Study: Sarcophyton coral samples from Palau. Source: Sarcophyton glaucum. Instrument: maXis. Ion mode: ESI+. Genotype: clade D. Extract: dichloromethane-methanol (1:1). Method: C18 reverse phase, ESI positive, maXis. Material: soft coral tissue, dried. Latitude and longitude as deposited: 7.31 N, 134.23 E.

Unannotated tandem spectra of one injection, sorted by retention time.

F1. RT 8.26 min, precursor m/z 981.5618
mz:131.0618 ab:1
mz:184.0542 ab:2
mz:355.1815 ab:2
mz:417.1949 ab:1
mz:563.3694 ab:1
mz:616.5790 ab:1
mz:679.3291 ab:5
mz:680.3419 ab:2
mz:681.3398 ab:1
mz:705.3394 ab:3
mz:731.3636 ab:1
mz:819.5099 ab:2
mz:820.5116 ab:1
mz:840.5145 ab:1
mz:978.5966 ab:2
mz:978.6821 ab:2
mz:979.6339 ab:2
mz:981.5623 ab:100

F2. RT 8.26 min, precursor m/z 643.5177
mz:121.0723 ab:8
mz:256.2484 ab:12
mz:262.2377 ab:71
mz:263.2404 ab:11
mz:264.2539 ab:61
mz:265.2595 ab:10
mz:280.2498 ab:45
mz:327.2204 ab:8
mz:500.4790 ab:91
mz:501.4833 ab:39
mz:502.4948 ab:57
mz:503.4971 ab:20
mz:518.4894 ab:100
mz:519.4912 ab:30
mz:520.5051 ab:73
mz:521.5074 ab:17
mz:522.5220 ab:53
mz:641.4156 ab:27

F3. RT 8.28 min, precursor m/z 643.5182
mz:262.2387 ab:55
mz:263.2384 ab:18
mz:264.2530 ab:66
mz:265.2594 ab:9
mz:280.2508 ab:45
mz:341.2037 ab:10
mz:500.4800 ab:100
mz:501.4819 ab:42
mz:502.4938 ab:75
mz:503.4963 ab:23
mz:518.4896 ab:94
mz:519.4940 ab:41
mz:520.5039 ab:94
mz:521.5107 ab:16
mz:522.5199 ab:69
mz:640.4098 ab:8
mz:640.5031 ab:8
mz:641.4148 ab:33

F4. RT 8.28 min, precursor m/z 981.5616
mz:129.0276 ab:1
mz:184.0520 ab:1
mz:299.1806 ab:1
mz:401.2142 ab:1
mz:518.5001 ab:1
mz:574.3925 ab:1
mz:653.3206 ab:4
mz:654.3199 ab:1
mz:679.3343 ab:1
mz:731.3615 ab:7
mz:732.3744 ab:1
mz:733.3681 ab:1
mz:819.5198 ab:2
mz:839.5042 ab:1
mz:978.8163 ab:1
mz:979.5059 ab:1
mz:979.6478 ab:1
mz:981.5605 ab:100

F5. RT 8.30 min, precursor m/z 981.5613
mz:184.0535 ab:1
mz:307.2179 ab:1
mz:347.0822 ab:1
mz:365.0902 ab:1
mz:653.3143 ab:5
mz:654.3104 ab:1
mz:655.3224 ab:1
mz:702.2803 ab:1
mz:731.3650 ab:7
mz:732.3689 ab:2
mz:733.3729 ab:1
mz:819.5109 ab:1
mz:820.5027 ab:1
mz:821.5192 ab:1
mz:918.5557 ab:1
mz:978.5873 ab:1
mz:979.6809 ab:1
mz:981.5617 ab:100

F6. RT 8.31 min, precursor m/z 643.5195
mz:262.2377 ab:62
mz:263.2450 ab:15
mz:264.2531 ab:44
mz:265.2584 ab:10
mz:280.2500 ab:41
mz:327.2177 ab:11
mz:341.1983 ab:14
mz:357.1937 ab:37
mz:500.4798 ab:100
mz:501.4816 ab:22
mz:502.4950 ab:72
mz:503.4992 ab:16
mz:518.4915 ab:93
mz:519.4949 ab:40
mz:520.5035 ab:77
mz:521.5078 ab:16
mz:522.5192 ab:41
mz:641.4173 ab:43

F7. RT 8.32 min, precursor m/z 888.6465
mz:104.0754 ab:50
mz:184.0517 ab:27
mz:311.2460 ab:16
mz:368.0383 ab:8
mz:482.3590 ab:28
mz:483.3586 ab:10
mz:510.3858 ab:20
mz:511.3997 ab:9
mz:520.5089 ab:13
mz:521.5085 ab:7
mz:572.3423 ab:9
mz:701.6097 ab:20
mz:702.6063 ab:14
mz:763.5226 ab:5
mz:870.6022 ab:13
mz:871.6047 ab:11
mz:886.6019 ab:14
mz:888.6473 ab:100

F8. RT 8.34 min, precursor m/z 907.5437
mz:104.0753 ab:3
mz:184.0538 ab:5
mz:390.0283 ab:3
mz:465.3320 ab:2
mz:538.5173 ab:3
mz:655.3378 ab:2
mz:657.3461 ab:3
mz:659.3526 ab:2
mz:738.4700 ab:2
mz:741.4519 ab:3
mz:766.4595 ab:2
mz:839.5082 ab:2
mz:851.5582 ab:7
mz:853.5711 ab:2
mz:903.6233 ab:3
mz:904.5969 ab:3
mz:905.5812 ab:3
mz:907.5433 ab:100

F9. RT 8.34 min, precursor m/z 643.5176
mz:256.2448 ab:10
mz:262.2373 ab:67
mz:264.2534 ab:56
mz:280.2484 ab:40
mz:325.2024 ab:14
mz:341.1992 ab:13
mz:357.1947 ab:14
mz:388.1949 ab:18
mz:500.4793 ab:100
mz:501.4815 ab:42
mz:502.4940 ab:73
mz:503.4988 ab:18
mz:518.4899 ab:83
mz:519.4944 ab:45
mz:520.5052 ab:80
mz:521.5071 ab:16
mz:522.5197 ab:44
mz:641.4193 ab:43

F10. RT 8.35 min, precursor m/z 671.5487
mz:245.2101 ab:7
mz:262.2379 ab:61
mz:263.2410 ab:11
mz:264.2521 ab:10
mz:308.2837 ab:26
mz:309.2839 ab:8
mz:355.1785 ab:12
mz:355.2169 ab:16
mz:357.1938 ab:7
mz:367.1805 ab:12
mz:528.5112 ab:83
mz:529.5156 ab:37
mz:530.5251 ab:11
mz:546.5215 ab:100
mz:547.5250 ab:35
mz:548.5365 ab:15
mz:653.5406 ab:7
mz:669.4172 ab:9

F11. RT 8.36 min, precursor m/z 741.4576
mz:135.0911 ab:2
mz:163.9853 ab:2
mz:184.0522 ab:31
mz:307.2163 ab:3
mz:313.2625 ab:2
mz:469.2829 ab:2
mz:491.2569 ab:33
mz:492.2632 ab:10
mz:493.2659 ab:2
mz:555.4919 ab:2
mz:613.5547 ab:2
mz:614.5560 ab:2
mz:695.5018 ab:2
mz:720.5385 ab:1
mz:738.5526 ab:3
mz:739.5121 ab:2
mz:739.5529 ab:4
mz:741.4573 ab:100

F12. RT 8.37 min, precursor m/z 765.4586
mz:93.0339 ab:2
mz:173.1087 ab:2
mz:184.0512 ab:76
mz:185.0547 ab:5
mz:491.2574 ab:16
mz:492.2600 ab:5
mz:497.3092 ab:5
mz:498.3047 ab:4
mz:507.2486 ab:2
mz:515.2568 ab:13
mz:516.2653 ab:4
mz:517.2696 ab:3
mz:709.5206 ab:5
mz:762.4961 ab:4
mz:762.5739 ab:3
mz:762.6164 ab:2
mz:763.5017 ab:47
mz:765.4575 ab:100

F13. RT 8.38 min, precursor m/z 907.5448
mz:104.0773 ab:1
mz:184.0538 ab:2
mz:390.0265 ab:1
mz:473.2982 ab:1
mz:538.5121 ab:1
mz:587.5507 ab:1
mz:631.3336 ab:1
mz:655.3308 ab:10
mz:656.3287 ab:4
mz:657.3486 ab:1
mz:739.4755 ab:1
mz:741.4518 ab:1
mz:745.4862 ab:1
mz:765.4601 ab:1
mz:851.5532 ab:1
mz:852.5575 ab:1
mz:904.5977 ab:1
mz:907.5443 ab:100

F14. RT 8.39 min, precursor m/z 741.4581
mz:85.0669 ab:1
mz:133.0735 ab:1
mz:184.0516 ab:37
mz:309.2268 ab:1
mz:313.2617 ab:8
mz:314.2657 ab:1
mz:489.2411 ab:12
mz:490.2451 ab:4
mz:491.2549 ab:3
mz:493.2731 ab:9
mz:494.2773 ab:3
mz:555.5006 ab:3
mz:559.4365 ab:5
mz:613.5562 ab:3
mz:614.5583 ab:2
mz:738.5428 ab:2
mz:739.5607 ab:2
mz:741.4571 ab:100

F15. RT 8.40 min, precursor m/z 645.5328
mz:262.2381 ab:62
mz:263.2391 ab:16
mz:264.2536 ab:56
mz:280.2497 ab:39
mz:281.2515 ab:15
mz:388.1971 ab:38
mz:390.1917 ab:16
mz:500.4800 ab:100
mz:501.4864 ab:34
mz:502.4941 ab:68
mz:503.4983 ab:41
mz:518.4910 ab:98
mz:519.4941 ab:39
mz:520.5059 ab:89
mz:521.5093 ab:18
mz:522.5204 ab:83
mz:523.5278 ab:38
mz:643.4250 ab:32

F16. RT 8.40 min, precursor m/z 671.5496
mz:147.9870 ab:7
mz:262.2375 ab:53
mz:263.2406 ab:10
mz:264.2522 ab:7
mz:308.2837 ab:28
mz:355.1795 ab:10
mz:355.2163 ab:14
mz:367.1842 ab:9
mz:368.1801 ab:6
mz:375.1064 ab:10
mz:528.5120 ab:76
mz:529.5129 ab:36
mz:530.5266 ab:8
mz:546.5237 ab:100
mz:547.5275 ab:40
mz:548.5348 ab:15
mz:668.5433 ab:6
mz:669.4103 ab:11

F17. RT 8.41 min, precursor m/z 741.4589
mz:127.0103 ab:1
mz:177.1038 ab:1
mz:184.0514 ab:21
mz:185.0543 ab:1
mz:309.2326 ab:2
mz:313.2608 ab:2
mz:489.2443 ab:14
mz:490.2477 ab:5
mz:491.2548 ab:1
mz:493.2755 ab:12
mz:494.2726 ab:3
mz:495.2747 ab:1
mz:555.5034 ab:1
mz:613.5560 ab:2
mz:614.5670 ab:1
mz:725.5981 ab:1
mz:738.5285 ab:1
mz:741.4577 ab:100

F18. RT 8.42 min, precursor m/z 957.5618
mz:309.2324 ab:1
mz:355.2090 ab:1
mz:359.2133 ab:2
mz:518.4902 ab:2
mz:655.3314 ab:12
mz:656.3278 ab:2
mz:657.3299 ab:2
mz:705.3430 ab:3
mz:706.3601 ab:2
mz:763.5124 ab:1
mz:791.4716 ab:7
mz:792.4753 ab:2
mz:795.5038 ab:2
mz:796.4983 ab:1
mz:818.6200 ab:2
mz:901.5870 ab:2
mz:955.6484 ab:1
mz:957.5627 ab:100

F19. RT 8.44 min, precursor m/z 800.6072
mz:86.0616 ab:1
mz:104.0753 ab:21
mz:105.0795 ab:1
mz:124.9702 ab:1
mz:132.0743 ab:8
mz:133.0777 ab:1
mz:178.0855 ab:1
mz:184.0518 ab:37
mz:185.0545 ab:4
mz:186.0570 ab:1
mz:472.3603 ab:1
mz:796.6188 ab:1
mz:797.6313 ab:3
mz:798.6407 ab:1
mz:800.6070 ab:100

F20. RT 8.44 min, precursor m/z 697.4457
mz:121.0714 ab:2
mz:145.0769 ab:3
mz:353.2005 ab:59
mz:354.2021 ab:21
mz:355.2076 ab:4
mz:587.5205 ab:2
mz:637.4244 ab:100
mz:638.4258 ab:44
mz:639.4310 ab:9
mz:640.4255 ab:2
mz:695.3765 ab:2
mz:697.4446 ab:14

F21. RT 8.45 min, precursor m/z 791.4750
mz:104.0751 ab:4
mz:128.1135 ab:2
mz:184.0518 ab:100
mz:185.0561 ab:2
mz:489.2412 ab:13
mz:490.2457 ab:3
mz:543.2925 ab:4
mz:770.5620 ab:2
mz:788.5563 ab:4
mz:789.5155 ab:10
mz:791.4736 ab:53

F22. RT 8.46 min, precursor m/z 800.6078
mz:86.0628 ab:1
mz:104.0756 ab:21
mz:105.0786 ab:1
mz:124.9717 ab:1
mz:132.0745 ab:9
mz:178.0865 ab:2
mz:184.0515 ab:40
mz:185.0540 ab:4
mz:472.3592 ab:1
mz:544.3649 ab:1
mz:797.6271 ab:2
mz:798.6309 ab:1
mz:800.6072 ab:100

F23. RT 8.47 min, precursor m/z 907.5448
mz:184.0521 ab:1
mz:207.9783 ab:1
mz:313.2611 ab:1
mz:538.5172 ab:1
mz:651.2953 ab:3
mz:652.2990 ab:1
mz:659.3610 ab:6
mz:660.3635 ab:3
mz:745.4915 ab:1
mz:851.5511 ab:1
mz:907.5447 ab:100

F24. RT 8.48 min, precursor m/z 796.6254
mz:104.0753 ab:12
mz:132.0741 ab:7
mz:184.0515 ab:100
mz:185.0540 ab:5
mz:796.6266 ab:6

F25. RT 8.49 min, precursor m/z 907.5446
mz:313.2608 ab:1
mz:347.0851 ab:1
mz:651.2980 ab:3
mz:652.3061 ab:2
mz:659.3624 ab:8
mz:660.3660 ab:3
mz:745.4885 ab:1
mz:746.4936 ab:1
mz:767.4803 ab:1
mz:851.5641 ab:1
mz:907.5436 ab:100

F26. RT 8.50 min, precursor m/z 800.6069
mz:86.0619 ab:1
mz:104.0753 ab:16
mz:105.0783 ab:1
mz:132.0744 ab:7
mz:178.0845 ab:2
mz:184.0519 ab:32
mz:185.0553 ab:4
mz:186.0573 ab:1
mz:472.3587 ab:1
mz:544.3627 ab:1
mz:797.6281 ab:2
mz:798.5575 ab:1
mz:798.6429 ab:1
mz:800.6069 ab:100

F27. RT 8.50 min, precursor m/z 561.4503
mz:105.0370 ab:4
mz:121.0713 ab:12
mz:133.0730 ab:19
mz:135.0891 ab:10
mz:145.0752 ab:5
mz:147.0904 ab:17
mz:157.0750 ab:6
mz:161.1080 ab:5
mz:171.0957 ab:9
mz:203.1605 ab:11
mz:213.1436 ab:27
mz:231.1585 ab:24
mz:232.1609 ab:4
mz:305.1981 ab:21
mz:313.2621 ab:100
mz:314.2643 ab:21
mz:543.4315 ab:5
mz:559.5166 ab:4

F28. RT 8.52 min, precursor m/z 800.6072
mz:86.0617 ab:1
mz:104.0753 ab:20
mz:105.0790 ab:1
mz:132.0743 ab:8
mz:178.0847 ab:1
mz:184.0514 ab:35
mz:185.0549 ab:5
mz:333.2322 ab:1
mz:544.3600 ab:1
mz:797.6302 ab:3
mz:798.6309 ab:1
mz:800.6080 ab:100

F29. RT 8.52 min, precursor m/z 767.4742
mz:131.0575 ab:1
mz:135.0874 ab:1
mz:149.1093 ab:1
mz:161.1094 ab:1
mz:184.0513 ab:15
mz:185.0532 ab:1
mz:307.2126 ab:1
mz:333.2333 ab:2
mz:489.2432 ab:1
mz:491.2584 ab:16
mz:492.2610 ab:4
mz:493.2641 ab:1
mz:517.2737 ab:11
mz:518.2755 ab:3
mz:519.2835 ab:1
mz:605.4174 ab:1
mz:765.5161 ab:1
mz:767.4731 ab:100

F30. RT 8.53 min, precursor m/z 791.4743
mz:95.0514 ab:1
mz:104.0756 ab:1
mz:119.0553 ab:1
mz:161.1081 ab:1
mz:184.0514 ab:20
mz:185.0535 ab:1
mz:243.0660 ab:2
mz:333.2307 ab:1
mz:515.2587 ab:16
mz:516.2634 ab:4
mz:517.2742 ab:15
mz:518.2774 ab:5
mz:519.2838 ab:1
mz:731.4951 ab:1
mz:788.5967 ab:1
mz:789.5189 ab:2
mz:789.6163 ab:1
mz:791.4739 ab:100

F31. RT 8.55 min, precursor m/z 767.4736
mz:121.0717 ab:1
mz:127.0109 ab:1
mz:135.0902 ab:1
mz:159.0931 ab:1
mz:184.0518 ab:23
mz:185.0181 ab:1
mz:185.0538 ab:1
mz:241.1799 ab:1
mz:307.2143 ab:1
mz:331.2166 ab:1
mz:333.2328 ab:2
mz:491.2579 ab:18
mz:492.2595 ab:4
mz:517.2754 ab:13
mz:518.2793 ab:4
mz:709.5137 ab:1
mz:765.5187 ab:1
mz:767.4732 ab:100

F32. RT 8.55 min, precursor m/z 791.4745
mz:104.0773 ab:1
mz:133.0743 ab:1
mz:171.0941 ab:1
mz:184.0518 ab:34
mz:185.0557 ab:1
mz:243.0665 ab:3
mz:497.3078 ab:1
mz:515.2582 ab:17
mz:516.2637 ab:6
mz:517.2740 ab:15
mz:518.2797 ab:3
mz:731.4984 ab:1
mz:772.5698 ab:1
mz:788.5119 ab:1
mz:788.6047 ab:2
mz:789.5084 ab:2
mz:789.5854 ab:1
mz:791.4739 ab:100

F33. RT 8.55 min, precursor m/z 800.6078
mz:86.0626 ab:1
mz:104.0754 ab:14
mz:105.0789 ab:1
mz:132.0743 ab:7
mz:178.0839 ab:1
mz:184.0513 ab:28
mz:185.0556 ab:3
mz:186.0558 ab:1
mz:796.6190 ab:1
mz:797.6274 ab:2
mz:798.6392 ab:1
mz:800.6066 ab:100

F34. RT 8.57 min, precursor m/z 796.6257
mz:104.0753 ab:19
mz:132.0740 ab:9
mz:178.0843 ab:2
mz:184.0515 ab:100
mz:185.0551 ab:6
mz:793.4849 ab:2
mz:796.6274 ab:5

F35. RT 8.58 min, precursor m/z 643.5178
mz:260.2226 ab:32
mz:262.2383 ab:61
mz:264.2537 ab:40
mz:280.2494 ab:29
mz:334.2999 ab:16
mz:498.4643 ab:57
mz:500.4794 ab:84
mz:501.4843 ab:26
mz:502.4950 ab:52
mz:503.4966 ab:17
mz:516.4758 ab:92
mz:517.4771 ab:29
mz:518.4909 ab:100
mz:519.4933 ab:35
mz:520.5049 ab:47
mz:521.5098 ab:17
mz:522.5199 ab:38
mz:641.4240 ab:17

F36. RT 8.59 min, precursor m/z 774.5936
mz:104.0753 ab:10
mz:132.0742 ab:8
mz:184.0518 ab:100
mz:185.0539 ab:9
mz:772.6320 ab:4
mz:774.5929 ab:51

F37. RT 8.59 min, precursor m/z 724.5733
mz:85.0656 ab:3
mz:104.0756 ab:22
mz:132.0745 ab:8
mz:155.1554 ab:2
mz:178.0813 ab:2
mz:184.0513 ab:7
mz:191.0906 ab:2
mz:252.1810 ab:2
mz:269.2065 ab:2
mz:298.1900 ab:5
mz:337.1712 ab:4
mz:361.2634 ab:3
mz:537.4827 ab:28
mz:538.4890 ab:11
mz:539.4979 ab:3
mz:722.5424 ab:2
mz:722.5984 ab:3
mz:724.5750 ab:100

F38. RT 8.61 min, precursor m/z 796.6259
mz:104.0754 ab:18
mz:132.0741 ab:8
mz:184.0518 ab:100
mz:185.0550 ab:5
mz:796.6233 ab:7

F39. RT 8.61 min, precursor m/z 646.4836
mz:262.2380 ab:75
mz:263.2427 ab:15
mz:264.2523 ab:54
mz:280.2492 ab:45
mz:328.2514 ab:18
mz:329.2547 ab:19
mz:500.4780 ab:100
mz:501.4810 ab:36
mz:502.4951 ab:60
mz:503.4989 ab:26
mz:518.4897 ab:81
mz:519.4947 ab:43
mz:520.5054 ab:68
mz:521.5074 ab:27
mz:522.5212 ab:84
mz:523.5255 ab:29
mz:643.4436 ab:34
mz:644.4365 ab:17

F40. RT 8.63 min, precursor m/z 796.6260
mz:104.0755 ab:23
mz:132.0745 ab:9
mz:184.0518 ab:100
mz:185.0543 ab:6
mz:796.6302 ab:7

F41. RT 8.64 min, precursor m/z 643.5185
mz:262.2371 ab:57
mz:264.2542 ab:42
mz:280.2493 ab:38
mz:328.2509 ab:24
mz:334.3031 ab:12
mz:498.4649 ab:32
mz:500.4795 ab:94
mz:501.4854 ab:36
mz:502.4944 ab:68
mz:503.4973 ab:19
mz:516.4740 ab:47
mz:517.4776 ab:16
mz:518.4885 ab:100
mz:519.4915 ab:35
mz:520.5040 ab:48
mz:521.5125 ab:16
mz:522.5228 ab:31
mz:641.4223 ab:39

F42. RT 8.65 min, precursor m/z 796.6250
mz:104.0752 ab:23
mz:132.0744 ab:10
mz:184.0518 ab:100
mz:185.0547 ab:5
mz:517.2735 ab:3
mz:793.4891 ab:12
mz:794.4944 ab:5
mz:796.6221 ab:7

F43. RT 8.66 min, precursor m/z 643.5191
mz:260.2224 ab:11
mz:262.2388 ab:60
mz:264.2545 ab:39
mz:280.2520 ab:32
mz:498.4616 ab:28
mz:500.4781 ab:100
mz:501.4847 ab:31
mz:502.4948 ab:64
mz:503.4969 ab:18
mz:516.4720 ab:34
mz:517.4709 ab:13
mz:518.4896 ab:86
mz:519.4905 ab:42
mz:520.5051 ab:56
mz:521.5106 ab:21
mz:522.5192 ab:41
mz:640.5197 ab:16
mz:641.4164 ab:39

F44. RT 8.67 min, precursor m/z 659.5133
mz:81.0347 ab:6
mz:95.0513 ab:6
mz:126.0012 ab:6
mz:253.1816 ab:6
mz:262.2382 ab:68
mz:263.2416 ab:13
mz:296.2449 ab:18
mz:341.1954 ab:7
mz:350.2972 ab:8
mz:486.4665 ab:8
mz:516.4751 ab:72
mz:517.4783 ab:29
mz:518.4812 ab:6
mz:534.4867 ab:100
mz:535.4921 ab:38
mz:536.4951 ab:8
mz:656.5694 ab:10
mz:657.4210 ab:9

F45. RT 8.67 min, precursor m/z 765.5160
mz:86.0620 ab:4
mz:104.0761 ab:4
mz:135.0893 ab:2
mz:146.9568 ab:2
mz:184.0513 ab:61
mz:185.0540 ab:3
mz:321.3003 ab:3
mz:339.2770 ab:2
mz:497.3055 ab:18
mz:498.3120 ab:11
mz:509.2696 ab:3
mz:625.5146 ab:2
mz:709.5181 ab:3
mz:762.5760 ab:2
mz:762.6268 ab:2
mz:763.4970 ab:11
mz:763.5885 ab:4
mz:765.5153 ab:100

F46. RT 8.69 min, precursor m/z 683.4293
mz:353.1987 ab:100
mz:354.2027 ab:20
mz:355.2038 ab:2
mz:683.4286 ab:21

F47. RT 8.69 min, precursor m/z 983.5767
mz:104.0750 ab:1
mz:226.1501 ab:1
mz:301.2050 ab:1
mz:385.2649 ab:1
mz:493.2738 ab:1
mz:562.3989 ab:1
mz:655.3326 ab:4
mz:656.3370 ab:1
mz:658.3035 ab:1
mz:683.4307 ab:3
mz:689.4322 ab:1
mz:704.2606 ab:1
mz:731.3649 ab:5
mz:732.3677 ab:3
mz:918.5690 ab:1
mz:981.5914 ab:1
mz:981.7952 ab:1
mz:983.5759 ab:100

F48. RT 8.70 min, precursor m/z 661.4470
mz:135.0908 ab:6
mz:262.2382 ab:56
mz:263.2424 ab:14
mz:278.2319 ab:6
mz:278.2688 ab:5
mz:292.2520 ab:5
mz:296.2449 ab:14
mz:341.1938 ab:7
mz:350.2922 ab:8
mz:486.4647 ab:9
mz:516.4734 ab:74
mz:517.4788 ab:35
mz:518.4818 ab:11
mz:534.4862 ab:100
mz:535.4890 ab:26
mz:536.4917 ab:9
mz:659.4456 ab:6
mz:661.4468 ab:6

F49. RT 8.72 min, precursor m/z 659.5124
mz:126.0035 ab:7
mz:245.2102 ab:8
mz:262.2374 ab:79
mz:263.2408 ab:21
mz:278.2753 ab:7
mz:292.2520 ab:9
mz:296.2451 ab:19
mz:341.1971 ab:12
mz:486.4620 ab:11
mz:516.4753 ab:88
mz:517.4767 ab:27
mz:518.4797 ab:10
mz:534.4850 ab:100
mz:535.4897 ab:41
mz:536.4923 ab:7
mz:656.5681 ab:15
mz:657.4313 ab:27
mz:657.5714 ab:7

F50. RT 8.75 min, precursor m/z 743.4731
mz:133.0728 ab:1
mz:184.0514 ab:20
mz:249.1718 ab:1
mz:307.2130 ab:1
mz:309.2290 ab:2
mz:313.2642 ab:4
mz:323.2084 ab:1
mz:324.2115 ab:1
mz:471.2963 ab:1
mz:489.2442 ab:1
mz:491.2566 ab:11
mz:492.2619 ab:4
mz:493.2736 ab:13
mz:494.2743 ab:4
mz:495.2866 ab:2
mz:496.3008 ab:1
mz:561.4493 ab:2
mz:743.4727 ab:100

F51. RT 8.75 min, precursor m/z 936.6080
mz:95.0517 ab:1
mz:283.0046 ab:1
mz:311.2421 ab:1
mz:324.9904 ab:1
mz:347.0967 ab:1
mz:355.1852 ab:1
mz:566.5588 ab:2
mz:681.5842 ab:1
mz:743.4721 ab:3
mz:744.4651 ab:1
mz:765.5188 ab:1
mz:767.4733 ab:3
mz:768.4719 ab:1
mz:793.4908 ab:4
mz:794.4968 ab:3
mz:795.5007 ab:1
mz:879.5919 ab:2
mz:936.6083 ab:100

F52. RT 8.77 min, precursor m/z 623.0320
mz:289.9296 ab:5
mz:331.9429 ab:9
mz:351.9513 ab:7
mz:353.9474 ab:4
mz:393.9631 ab:17
mz:413.9705 ab:11
mz:415.9651 ab:10
mz:455.9836 ab:16
mz:457.9818 ab:5
mz:475.9895 ab:16
mz:477.9856 ab:32
mz:540.0043 ab:86
mz:541.0071 ab:10
mz:558.0159 ab:27
mz:623.0316 ab:100

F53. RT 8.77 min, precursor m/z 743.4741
mz:184.0516 ab:36
mz:185.0546 ab:1
mz:309.2354 ab:1
mz:313.2600 ab:4
mz:314.2653 ab:2
mz:323.2153 ab:2
mz:425.3529 ab:1
mz:489.2430 ab:2
mz:491.2587 ab:11
mz:492.2608 ab:4
mz:493.2720 ab:8
mz:494.2799 ab:3
mz:495.2927 ab:3
mz:496.2940 ab:1
mz:561.4517 ab:2
mz:741.4786 ab:1
mz:741.5680 ab:1
mz:743.4725 ab:100

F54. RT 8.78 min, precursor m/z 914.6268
mz:104.0755 ab:50
mz:184.0512 ab:39
mz:257.2101 ab:83
mz:274.2400 ab:30
mz:280.2493 ab:100
mz:292.2487 ab:34
mz:394.3255 ab:57
mz:510.3872 ab:59
mz:536.4781 ab:32
mz:554.4896 ab:87
mz:555.4946 ab:36
mz:572.5005 ab:73
mz:573.5031 ab:47
mz:734.5543 ab:40
mz:743.4706 ab:33
mz:910.5591 ab:51
mz:911.5672 ab:73
mz:911.7187 ab:40

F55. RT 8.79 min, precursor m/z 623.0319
mz:289.9295 ab:6
mz:290.9136 ab:4
mz:331.9422 ab:8
mz:351.9492 ab:7
mz:393.9635 ab:20
mz:395.9592 ab:4
mz:413.9688 ab:12
mz:415.9662 ab:12
mz:455.9818 ab:16
mz:457.9778 ab:6
mz:475.9896 ab:18
mz:477.9856 ab:28
mz:540.0032 ab:80
mz:541.0062 ab:11
mz:558.0156 ab:26
mz:623.0314 ab:100

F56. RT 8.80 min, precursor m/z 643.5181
mz:256.2481 ab:6
mz:262.2386 ab:77
mz:263.2416 ab:14
mz:264.2540 ab:11
mz:280.2492 ab:27
mz:281.2537 ab:9
mz:334.3011 ab:5
mz:500.4790 ab:93
mz:501.4821 ab:42
mz:502.4941 ab:18
mz:518.4896 ab:100
mz:519.4938 ab:31
mz:520.5045 ab:21
mz:522.5262 ab:9
mz:640.5148 ab:12
mz:641.4221 ab:7
mz:641.5189 ab:6
mz:643.5131 ab:8

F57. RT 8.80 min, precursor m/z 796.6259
mz:86.0620 ab:3
mz:104.0751 ab:28
mz:132.0745 ab:11
mz:178.0841 ab:2
mz:184.0516 ab:100
mz:185.0537 ab:6
mz:793.4933 ab:6
mz:794.4921 ab:4
mz:796.6234 ab:8

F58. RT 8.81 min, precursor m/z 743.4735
mz:184.0514 ab:100
mz:185.0562 ab:4
mz:322.3057 ab:2
mz:353.2948 ab:2
mz:489.2395 ab:3
mz:491.2608 ab:2
mz:493.2733 ab:3
mz:495.2870 ab:4
mz:615.5593 ab:2
mz:740.5344 ab:3
mz:740.5723 ab:3
mz:741.5905 ab:4
mz:743.4741 ab:48

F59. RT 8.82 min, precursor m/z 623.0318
mz:269.9219 ab:4
mz:289.9311 ab:6
mz:290.9159 ab:4
mz:331.9425 ab:9
mz:351.9507 ab:6
mz:353.9459 ab:4
mz:393.9633 ab:19
mz:395.9568 ab:4
mz:413.9708 ab:11
mz:415.9658 ab:11
mz:455.9828 ab:15
mz:457.9779 ab:5
mz:475.9890 ab:17
mz:477.9852 ab:30
mz:540.0035 ab:78
mz:541.0076 ab:9
mz:558.0148 ab:25
mz:623.0312 ab:100

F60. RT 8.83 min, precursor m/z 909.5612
mz:104.0763 ab:1
mz:184.0484 ab:1
mz:313.2603 ab:1
mz:314.2654 ab:1
mz:653.3161 ab:2
mz:654.3140 ab:1
mz:659.3610 ab:5
mz:660.3641 ab:2
mz:747.5036 ab:2
mz:909.5604 ab:100

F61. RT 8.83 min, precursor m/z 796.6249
mz:104.0754 ab:27
mz:132.0745 ab:13
mz:178.0849 ab:3
mz:184.0515 ab:100
mz:185.0545 ab:5
mz:793.4891 ab:10
mz:794.4923 ab:6
mz:796.6216 ab:7

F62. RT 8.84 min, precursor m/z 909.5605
mz:313.2621 ab:1
mz:314.2646 ab:1
mz:653.3149 ab:3
mz:654.3198 ab:1
mz:659.3608 ab:7
mz:660.3641 ab:2
mz:661.3724 ab:1
mz:747.5065 ab:1
mz:909.5598 ab:100

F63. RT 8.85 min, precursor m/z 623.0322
mz:269.9222 ab:4
mz:289.9301 ab:5
mz:331.9442 ab:8
mz:351.9514 ab:6
mz:373.9551 ab:4
mz:393.9616 ab:16
mz:413.9701 ab:10
mz:415.9647 ab:10
mz:455.9826 ab:14
mz:457.9775 ab:4
mz:475.9891 ab:16
mz:477.9847 ab:28
mz:540.0042 ab:77
mz:541.0047 ab:9
mz:558.0146 ab:26
mz:623.0316 ab:100

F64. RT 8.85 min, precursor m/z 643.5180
mz:262.2375 ab:62
mz:263.2410 ab:15
mz:264.2533 ab:12
mz:280.2500 ab:30
mz:281.2552 ab:6
mz:334.3009 ab:4
mz:370.2650 ab:4
mz:500.4787 ab:100
mz:501.4834 ab:41
mz:502.4930 ab:16
mz:518.4896 ab:98
mz:519.4938 ab:34
mz:520.5045 ab:16
mz:522.5190 ab:6
mz:625.5010 ab:5
mz:640.5108 ab:5
mz:641.4160 ab:4
mz:643.5167 ab:5

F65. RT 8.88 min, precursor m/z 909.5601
mz:184.0522 ab:1
mz:207.9810 ab:1
mz:259.1537 ab:1
mz:313.2616 ab:1
mz:353.2011 ab:1
mz:467.3490 ab:1
mz:497.3042 ab:1
mz:653.3117 ab:2
mz:654.3114 ab:1
mz:659.3645 ab:5
mz:660.3622 ab:2
mz:683.4186 ab:1
mz:747.5002 ab:2
mz:748.5153 ab:1
mz:769.4868 ab:1
mz:851.5579 ab:2
mz:892.6356 ab:1
mz:909.5596 ab:100

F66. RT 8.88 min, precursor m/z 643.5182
mz:95.0528 ab:5
mz:256.2481 ab:5
mz:262.2379 ab:70
mz:263.2410 ab:14
mz:264.2532 ab:7
mz:280.2498 ab:25
mz:281.2527 ab:5
mz:334.2995 ab:5
mz:500.4786 ab:100
mz:501.4825 ab:41
mz:502.4907 ab:15
mz:518.4909 ab:98
mz:519.4932 ab:41
mz:520.5006 ab:14
mz:522.5198 ab:5
mz:625.5048 ab:5
mz:640.5123 ab:4
mz:643.5155 ab:5

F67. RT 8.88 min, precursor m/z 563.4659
mz:81.0348 ab:10
mz:107.0532 ab:8
mz:133.0707 ab:9
mz:135.0863 ab:10
mz:149.1090 ab:10
mz:215.1587 ab:31
mz:233.1717 ab:10
mz:282.2642 ab:56
mz:299.2887 ab:8
mz:307.2142 ab:23
mz:308.2178 ab:9
mz:309.3166 ab:12
mz:310.2996 ab:39
mz:311.2414 ab:8
mz:313.2637 ab:100
mz:314.2644 ab:18
mz:327.3261 ab:8
mz:561.3816 ab:10

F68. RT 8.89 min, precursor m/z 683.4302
mz:84.9933 ab:4
mz:353.1995 ab:100
mz:354.2025 ab:21
mz:355.2056 ab:2
mz:680.5842 ab:3
mz:681.4938 ab:3
mz:681.5864 ab:4
mz:683.4313 ab:47

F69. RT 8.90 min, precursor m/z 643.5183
mz:95.0523 ab:3
mz:119.0556 ab:3
mz:245.2093 ab:4
mz:256.2484 ab:3
mz:262.2378 ab:63
mz:263.2419 ab:14
mz:264.2518 ab:4
mz:280.2498 ab:24
mz:281.2524 ab:6
mz:334.2997 ab:4
mz:500.4794 ab:93
mz:501.4823 ab:39
mz:502.4895 ab:9
mz:518.4907 ab:100
mz:519.4937 ab:35
mz:520.5012 ab:11
mz:625.5046 ab:4
mz:643.5164 ab:3

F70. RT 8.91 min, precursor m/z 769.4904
mz:105.0374 ab:1
mz:184.0520 ab:28
mz:185.0539 ab:1
mz:309.2309 ab:1
mz:333.2334 ab:1
mz:471.2932 ab:1
mz:493.2739 ab:12
mz:494.2780 ab:6
mz:495.2911 ab:1
mz:517.2752 ab:11
mz:518.2774 ab:3
mz:519.2802 ab:1
mz:625.5206 ab:2
mz:626.5208 ab:2
mz:627.5303 ab:1
mz:709.5192 ab:1
mz:766.5699 ab:1
mz:769.4891 ab:100

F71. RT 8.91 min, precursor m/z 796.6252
mz:104.0753 ab:27
mz:132.0739 ab:15
mz:178.0847 ab:3
mz:184.0515 ab:100
mz:185.0542 ab:7
mz:333.2315 ab:5
mz:472.3584 ab:2
mz:796.6257 ab:8

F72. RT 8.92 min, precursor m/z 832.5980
mz:104.0752 ab:22
mz:132.0742 ab:17
mz:184.0517 ab:25
mz:665.4990 ab:14
mz:666.4960 ab:8
mz:704.5054 ab:10
mz:705.5140 ab:8
mz:746.5186 ab:20
mz:747.5273 ab:24
mz:769.4880 ab:35
mz:786.5554 ab:100
mz:787.5604 ab:70
mz:788.5673 ab:16
mz:814.5781 ab:13
mz:815.5930 ab:13
mz:829.6496 ab:11
mz:830.5740 ab:8
mz:832.5978 ab:85

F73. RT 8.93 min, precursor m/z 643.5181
mz:95.0520 ab:4
mz:109.0708 ab:3
mz:119.0560 ab:3
mz:133.0733 ab:3
mz:245.2097 ab:4
mz:256.2479 ab:5
mz:262.2378 ab:68
mz:263.2412 ab:14
mz:280.2500 ab:26
mz:281.2536 ab:5
mz:334.2995 ab:4
mz:500.4793 ab:100
mz:501.4826 ab:41
mz:502.4869 ab:8
mz:518.4899 ab:95
mz:519.4933 ab:37
mz:520.4977 ab:8
mz:625.5071 ab:4

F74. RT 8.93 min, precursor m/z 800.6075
mz:86.0618 ab:1
mz:104.0753 ab:16
mz:105.0781 ab:1
mz:132.0746 ab:7
mz:133.0765 ab:1
mz:178.0841 ab:1
mz:184.0514 ab:17
mz:185.0548 ab:2
mz:472.3600 ab:1
mz:544.3594 ab:1
mz:797.6282 ab:1
mz:800.6071 ab:100
